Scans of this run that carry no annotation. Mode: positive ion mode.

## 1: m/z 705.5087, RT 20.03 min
Strong: 90.976,705.506
Medium: 55.053,57.070,112.895,152.080,156.952,158.966,162.050,213.103,224.943,225.039,226.947,244.102,260.136,295.939,298.026,357.076,375.204,450.412,476.325,546.295,547.475,563.464,563.501,572.330,670.449,703.302

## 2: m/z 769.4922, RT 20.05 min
Strong: 195.003
Medium: 83.085,90.975,156.953,158.965,226.952,292.925,575.500,597.484,598.481,767.546,769.498
Weak: 55.053,69.067,79.053,81.070,162.939,164.005,164.919,176.991,179.001,184.074,294.940,474.880,564.510,578.506,725.490,732.856

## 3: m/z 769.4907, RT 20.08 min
Strong: 195.002,226.951
Medium: 57.069,68.056,83.085,90.979,120.967,123.116,156.956,164.009,427.169,575.505,576.500,598.487,769.494
Weak: 69.069,95.086,107.086,111.121,223.098,285.994,360.917,362.922,362.937,386.194,388.817,441.292,597.492

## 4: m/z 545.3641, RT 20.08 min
Strong: 545.363
Medium: 90.977,138.061,152.083,192.101,205.094,226.952,235.129,278.193
Weak: 217.931,234.008,270.976,300.172,343.377,384.908,543.369

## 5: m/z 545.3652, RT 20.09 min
Strong: 545.364
Medium: 59.037,82.040,149.072,157.124,175.134,183.027,194.116,226.953,271.149,274.179,352.303
Weak: 57.033,90.977,165.114,216.926,274.896,277.192,297.221,309.225,487.330

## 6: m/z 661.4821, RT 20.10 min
Strong: 661.483
Medium: 69.068,90.978,142.940,172.036,172.073,172.928,188.117,207.081,216.928,246.119,261.145,322.935,332.267,388.810,492.798,521.417,526.173,535.256,569.163,616.367
Weak: 174.127,252.973,380.335,523.419,602.403,624.372,659.473

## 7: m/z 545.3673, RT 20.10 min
Strong: 545.364
Medium: 67.017,80.948,131.085,150.979,158.126,158.963,189.009,189.105,216.922,240.917,271.955,294.913,343.046,371.254,375.324,446.371,500.542,516.446,543.467
Weak: 264.175

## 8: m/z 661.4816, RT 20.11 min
Strong: 661.481
Medium: 89.059,163.149,175.136,258.125,263.129,320.961,457.183,521.419,619.593,637.445,650.862
Weak: 90.976,118.092,132.988,142.942,143.009,157.122,211.129,214.152,246.121,257.021,285.070,287.084,318.240,333.196,521.456,659.372

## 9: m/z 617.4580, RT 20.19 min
Strong: 617.458
Medium: 87.046,201.149,211.130,268.197,369.191
Weak: 172.111,210.128,218.923,282.219,317.056,336.926,416.199,434.381,515.275,534.503,536.340,573.318,602.214

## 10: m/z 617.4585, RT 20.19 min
Strong: 617.456
Weak: 90.977,105.071,118.000,132.987,134.090,216.922,218.923,226.947,297.171,330.185,373.046,446.766,489.422,551.287,572.513,615.944

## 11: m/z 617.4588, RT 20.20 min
Strong: 617.458
Weak: 80.947,81.018,113.132,156.952,158.966,178.057,187.146,221.078,231.055,232.004,280.015,283.224,286.904,290.149,332.867,336.183,407.357,479.179,479.375,538.346,557.422,558.414,572.293,575.898,614.555

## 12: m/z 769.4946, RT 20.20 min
Strong: 195.003
Medium: 69.069,109.101,120.965,156.955,158.962,196.003,226.950,362.926,575.502,597.482,598.485,767.474,769.495
Weak: 80.950,81.069,83.087,86.097,87.042,90.976,97.101,108.093,119.069,166.012,179.000,206.891,431.912,767.539

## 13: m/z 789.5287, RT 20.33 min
Strong: 789.528
Medium: 80.949,91.980,124.938,162.949,198.977,201.109,264.927,362.926,410.855,456.932,509.235,788.024
Weak: 69.069,82.945,129.988,139.072,142.947,151.093,176.068,184.077,255.199,260.173,273.945,300.879,357.205,385.105,728.873

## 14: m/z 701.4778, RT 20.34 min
Strong: 226.952,701.477
Medium: 90.976,93.070,158.964,194.119,221.136,339.288,430.919,620.428
Weak: 123.116,156.954,162.941,184.117,224.944,227.768,228.211,265.181,292.927,301.175,362.927,417.209,419.226,500.868,531.348,561.442,577.517,658.818

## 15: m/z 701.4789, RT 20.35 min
Strong: 226.952,701.477
Medium: 72.089,90.977,104.997,156.954,158.964,177.109,294.942,561.486,699.486
Weak: 45.033,98.033,135.104,165.112,189.104,194.114,197.081,216.921,227.957,242.863,292.934,362.931,380.245,451.798,464.307,670.450,699.961

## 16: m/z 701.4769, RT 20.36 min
Strong: 90.978,226.951,701.477
Medium: 135.002,158.966,294.940
Weak: 89.061,91.979,133.085,136.119,147.121,156.955,164.922,206.907,217.925,277.047,292.933,310.878,328.197,362.930,365.002,384.911,430.907,561.498,564.280,685.535,699.640,699.939

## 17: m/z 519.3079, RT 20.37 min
Strong: 519.308
Medium: 59.059,80.948,95.086,106.951,112.894,156.953,169.073,194.113,214.909,233.036,261.221,271.219,287.183,309.276,404.217,418.347,461.334,488.425,517.367,517.398,517.427
Weak: 172.063,288.290

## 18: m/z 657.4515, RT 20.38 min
Strong: 657.452
Medium: 655.425
Weak: 64.978,67.055,72.080,90.981,94.026,98.983,117.091,120.966,132.989,142.940,154.063,158.966,164.009,175.094,179.123,191.160,216.922,233.177,252.973,266.191,279.155,475.253,542.445,580.392,655.279,655.925

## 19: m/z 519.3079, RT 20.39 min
Strong: 519.309
Medium: 96.921,120.001,130.066,134.964,137.006,162.049,176.066,195.003,247.051,252.172,257.084,291.119,309.238,309.291,347.118,418.347,481.350,517.382,517.454
Weak: 214.998

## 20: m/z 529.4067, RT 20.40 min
Strong: 529.408
Weak: 59.060,112.122,132.101,159.967,162.049,187.035,188.903,189.061,190.923,191.066,198.121,209.118,225.942,226.948,229.155,258.958,277.111,281.203,327.046,333.961,348.270,416.330,455.245,473.336,513.408,527.288,527.382

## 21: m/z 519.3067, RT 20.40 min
Strong: 519.308
Medium: 129.024,164.039,177.113,189.104,206.094,224.143,230.154,245.204,251.148,309.280,315.042,362.277,453.332,517.373
Weak: 79.950,215.160,447.179,483.295

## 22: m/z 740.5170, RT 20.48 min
Strong: 120.966,164.008,599.499,697.478,740.512
Medium: 57.068,67.052,71.076,80.946,81.071,83.085,90.978,95.084,121.099,135.119,140.069,184.989,191.962,193.105,197.975,198.973,226.952,399.018,575.502,577.516,578.521,698.473,738.501

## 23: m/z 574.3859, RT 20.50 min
Strong: 574.384
Medium: 57.070,95.086,422.882
Weak: 69.070,98.926,149.132,150.022,155.068,158.966,165.162,171.118,175.034,226.951,238.156,242.928,246.145,251.068,301.219,322.335,371.211,433.402,458.034,503.315,572.509

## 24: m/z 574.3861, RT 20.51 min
Strong: 574.387
Medium: 60.054,87.043,165.112,572.524
Weak: 128.953,157.126,164.917,184.987,187.161,188.992,222.131,232.911,243.945,247.241,257.041,329.192,513.086,572.205,572.367

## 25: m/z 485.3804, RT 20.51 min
Strong: 485.380
Weak: 90.976,101.071,129.067,136.046,154.968,156.955,158.964,194.128,213.009,214.910,216.924,221.105,224.940,226.951,238.960,247.063,332.246,347.908,350.891,438.339

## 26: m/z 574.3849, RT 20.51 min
Strong: 574.387
Medium: 83.085,90.976
Weak: 71.047,80.947,82.944,97.029,110.069,128.955,140.081,168.114,213.112,226.954,232.896,237.220,247.246,265.254,281.146,299.262,308.195,320.952,334.256,335.259,427.302,504.223,528.353,563.376,572.528

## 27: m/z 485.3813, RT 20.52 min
Strong: 485.380
Weak: 80.951,101.069,133.083,142.940,144.950,156.958,169.059,175.045,182.965,193.112,203.084,216.924,217.089,220.933,224.945,243.845,244.203,291.991,309.225,367.279,389.369,415.316,429.316,483.363

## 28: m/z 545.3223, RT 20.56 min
Strong: 545.323
Medium: 82.944,90.977,104.107,158.976,216.925,224.143,256.192,320.972,362.855,485.267
Weak: 80.947,123.121,152.080,171.103,210.122,219.104,282.222,292.929,331.304,506.440,518.329,543.467

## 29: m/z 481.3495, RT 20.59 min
Strong: 133.087,481.352
Medium: 89.060,90.975,148.036,165.112,177.117,181.159,208.957,217.927,226.954,239.153,240.172,256.204,336.271,345.238,407.336,439.290,441.323,441.757,465.261,479.357

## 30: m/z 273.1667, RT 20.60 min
Strong: 273.167
Medium: 55.055,79.053,80.947,90.979,131.060,133.103,135.118,146.060,147.066,156.954,159.075,169.077,186.044,202.089,216.101,231.123
Weak: 168.946

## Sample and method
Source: Pseudomonas aeruginosa
Mass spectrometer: timsTOF Pro
Preparation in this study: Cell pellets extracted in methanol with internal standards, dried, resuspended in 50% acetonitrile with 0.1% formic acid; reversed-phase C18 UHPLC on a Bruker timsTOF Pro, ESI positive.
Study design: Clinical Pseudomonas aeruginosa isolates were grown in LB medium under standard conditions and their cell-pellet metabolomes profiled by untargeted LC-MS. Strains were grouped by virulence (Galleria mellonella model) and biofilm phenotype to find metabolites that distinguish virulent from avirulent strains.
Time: grown to OD600 about 2
Method: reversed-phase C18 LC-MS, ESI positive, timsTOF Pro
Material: bacterial cell pellet
Extract: methanol
Medium: LB medium
Strain: isolate ESP083
Study: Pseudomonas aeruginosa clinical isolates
